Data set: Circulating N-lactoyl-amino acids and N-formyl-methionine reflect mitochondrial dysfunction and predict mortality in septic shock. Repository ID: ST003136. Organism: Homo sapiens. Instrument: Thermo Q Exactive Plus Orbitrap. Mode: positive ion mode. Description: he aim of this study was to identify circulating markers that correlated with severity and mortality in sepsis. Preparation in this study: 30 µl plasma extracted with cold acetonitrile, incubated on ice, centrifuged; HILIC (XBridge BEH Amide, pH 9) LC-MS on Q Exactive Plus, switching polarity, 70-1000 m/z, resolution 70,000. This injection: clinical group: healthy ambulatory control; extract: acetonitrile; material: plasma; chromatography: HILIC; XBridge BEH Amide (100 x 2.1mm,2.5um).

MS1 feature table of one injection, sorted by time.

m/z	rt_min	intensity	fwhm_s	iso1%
657.980	5.82	6.8e5	10	-
884.023	5.82	6.8e5	7	-
751.964	5.82	5.5e5	8	-
622.977	5.82	5.5e5	10	-
761.519	5.82	5.2e5	7	-
978.004	5.82	5.1e5	7	-
833.965	5.82	4.4e5	6	-
804.945	5.82	4.1e5	7	-
251.983	5.82	4.0e5	22	-
937.502	5.82	3.8e5	7	-
786.986	5.82	3.6e5	7	-
950.961	5.82	3.5e5	8	-
821.986	5.82	3.1e5	10	-
785.479	5.84	1.1e6	8	-
907.984	5.84	9.8e5	15	-
703.476	5.84	9.6e5	18	-
744.478	5.84	8.0e5	18	-
418.989	5.84	8.0e5	18	-
486.488	5.84	7.5e5	8	-
989.986	5.84	6.0e5	7	-
679.516	5.84	5.0e5	10	-
879.964	5.84	4.0e5	6	-
797.961	5.84	3.6e5	9	-
554.999	5.84	3.0e5	14	-
96.329	5.84	1.8e5	11	-
229.155	5.86	8.0e5	6	-
371.020	5.88	9.9e5	5	-
172.980	5.88	6.0e5	32	-
104.979	5.88	4.9e5	16	-
251.137	5.88	4.7e5	5	-
289.018	5.88	4.4e5	5	-
269.027	5.88	4.1e5	23	-
135.003	5.88	2.4e5	10	-
829.004	5.88	1.7e5	10	-
499.990	5.90	1.1e6	5	-
540.992	5.90	1.1e6	6	-
847.065	5.90	9.6e5	5	-
789.023	5.90	9.6e5	5	-
87.977	5.90	9.2e5	34	-
663.996	5.90	9.1e5	3	36
622.996	5.90	8.6e5	5	-
377.028	5.90	8.6e5	6	-
253.015	5.90	7.7e5	5	-
459.031	5.90	7.6e5	5	-
552.972	5.90	6.6e5	6	-
734.019	5.90	6.6e5	5	-
871.027	5.90	6.5e5	5	-
693.017	5.90	6.4e5	6	-
687.103	5.90	6.3e5	5	-
488.009	5.90	5.9e5	6	-
745.998	5.90	5.4e5	7	55
716.978	5.90	4.9e5	5	-
603.035	5.90	4.6e5	5	-
570.513	5.90	4.5e5	5	-
511.971	5.90	4.5e5	6	-
652.517	5.90	4.4e5	5	-
186.911	5.90	4.3e5	18	-
775.020	5.90	4.0e5	5	-
798.981	5.90	3.9e5	6	-
611.515	5.90	3.9e5	5	-
244.954	5.90	3.8e5	31	-
675.976	5.90	3.8e5	5	-
634.975	5.90	3.7e5	5	-
816.021	5.90	3.1e5	5	-
582.495	5.90	2.7e5	5	-
354.009	5.92	2.6e5	14	-
87.749	5.92	2.4e5	20	-
282.044	5.94	8.6e5	8	-
105.000	5.94	4.8e5	28	-
528.053	5.94	4.7e5	7	-
110.071	5.94	3.9e5	7	-
610.056	5.94	3.0e5	9	-
364.047	5.96	8.4e5	9	-
269.045	5.96	3.4e5	16	-
587.000	5.96	2.8e5	8	-
340.991	5.98	1.1e6	5	-
399.033	5.98	1.1e6	7	-
481.036	5.98	1.0e6	6	-
563.039	5.98	1.0e6	5	-
106.050	5.98	9.3e5	6	-
128.948	5.98	8.7e5	22	-
396.023	5.98	8.3e5	6	-
478.026	5.98	7.0e5	6	-
422.994	5.98	6.9e5	6	-
337.981	5.98	6.5e5	7	-
560.029	5.98	6.1e5	7	-
257.009	5.98	6.1e5	7	-
645.041	5.98	5.3e5	6	-
642.032	5.98	5.2e5	5	-
419.984	5.98	4.4e5	6	-
665.993	5.98	3.2e5	5	-
669.003	5.98	2.9e5	6	-
304.026	5.98	2.9e5	6	-
628.958	5.98	2.8e5	9	-
551.003	5.98	2.5e5	5	-
391.997	5.98	2.0e5	9	-
341.031	6.00	8.5e5	7	-
259.028	6.00	7.4e5	6	-
423.034	6.00	4.0e5	7	-
281.009	6.00	2.4e5	6	-
175.006	6.00	2.2e5	9	-
973.948	6.00	2.1e5	17	-
186.975	6.00	1.8e5	10	-
155.043	6.02	9.0e5	8	-
133.061	6.02	8.4e5	7	-
444.098	6.02	5.4e5	5	-
351.020	6.02	4.6e5	8	-
78.107	6.02	3.4e5	8	-
505.037	6.02	3.4e5	5	-
788.935	6.02	2.9e5	16	-
903.425	6.02	2.8e5	16	-
657.415	6.02	2.7e5	8	-
521.983	6.02	2.4e5	7	-
199.006	6.02	2.1e5	8	-
826.981	6.02	2.1e5	7	-
967.887	6.02	1.8e5	7	-
250.102	6.03	1.0e6	6	-
615.912	6.03	9.5e5	18	-
563.933	6.03	5.1e5	18	-
564.909	6.03	4.0e5	26	-
109.026	6.03	3.6e5	5	-
105.008	6.03	3.4e5	23	-
323.020	6.03	3.1e5	5	-
768.939	6.03	2.9e5	15	-
268.962	6.03	2.8e5	9	-
364.992	6.03	2.5e5	6	-
283.028	6.05	1.0e6	5	-
128.947	6.05	4.1e5	25	-
199.991	6.05	2.6e5	17	-
178.009	6.05	2.5e5	18	-
985.426	6.07	2.0e5	8	-
378.012	6.09	4.2e5	5	-
460.066	6.09	3.3e5	7	-
460.015	6.09	2.9e5	7	-
844.881	6.09	2.7e5	16	-
493.409	6.09	1.9e5	7	-
833.401	6.09	1.5e5	7	-
668.894	6.11	1.1e6	18	-
378.062	6.11	9.8e5	7	-
574.911	6.11	9.3e5	18	-
159.076	6.11	9.1e5	5	-
296.060	6.11	8.5e5	7	-
460.924	6.11	6.7e5	18	-
253.999	6.11	6.1e5	6	-
466.076	6.11	5.3e5	8	-
251.952	6.11	4.9e5	18	-
630.082	6.11	4.1e5	5	-
624.071	6.11	3.7e5	6	-
106.972	6.11	3.4e5	30	-
400.903	6.11	3.2e5	11	-
639.873	6.11	3.1e5	14	-
102.055	6.11	2.9e5	6	-
520.945	6.11	2.7e5	21	-
459.921	6.11	2.4e5	10	-
340.882	6.11	2.1e5	7	-
856.862	6.11	2.1e5	10	-
182.115	6.13	9.5e5	5	-
264.119	6.13	8.6e5	6	-
656.914	6.13	7.9e5	21	-
542.928	6.13	5.4e5	20	-
624.930	6.13	5.2e5	21	-
548.079	6.13	5.0e5	6	-
333.956	6.13	4.0e5	21	-
545.889	6.13	3.8e5	18	-
481.916	6.13	3.7e5	14	-
378.921	6.13	3.6e5	21	-
870.937	6.13	2.8e5	10	-
510.937	6.13	2.7e5	11	-
598.872	6.13	2.4e5	9	-
915.404	6.13	2.3e5	8	-
762.877	6.13	2.2e5	9	-
459.948	6.13	2.1e5	20	-
633.454	6.15	1.1e6	11	-
533.909	6.15	8.4e5	21	-
228.992	6.15	8.1e5	32	-
104.999	6.15	5.9e5	26	-
914.903	6.15	5.8e5	17	-
104.956	6.15	5.7e5	13	-
891.945	6.15	5.0e5	17	-
810.917	6.15	4.8e5	25	-
873.902	6.15	4.2e5	14	77
684.925	6.15	3.9e5	22	-
84.555	6.15	2.9e5	5	-
833.901	6.15	2.4e5	8	-
534.410	6.15	2.2e5	17	-
444.985	6.15	2.1e5	18	-
705.957	6.15	2.1e5	25	-
730.894	6.15	2.0e5	8	-
449.982	6.15	1.5e5	13	-
738.917	6.17	1.0e6	21	-
902.923	6.17	7.3e5	16	-
268.948	6.17	4.0e5	30	-
862.423	6.17	3.9e5	10	-
169.980	6.17	2.6e5	22	-
944.424	6.17	2.1e5	10	-
93.667	6.17	2.1e5	5	-
974.923	6.17	1.6e5	8	-
972.945	6.19	1.1e6	9	-
855.001	6.19	1.0e6	7	62
128.949	6.19	9.9e5	26	-
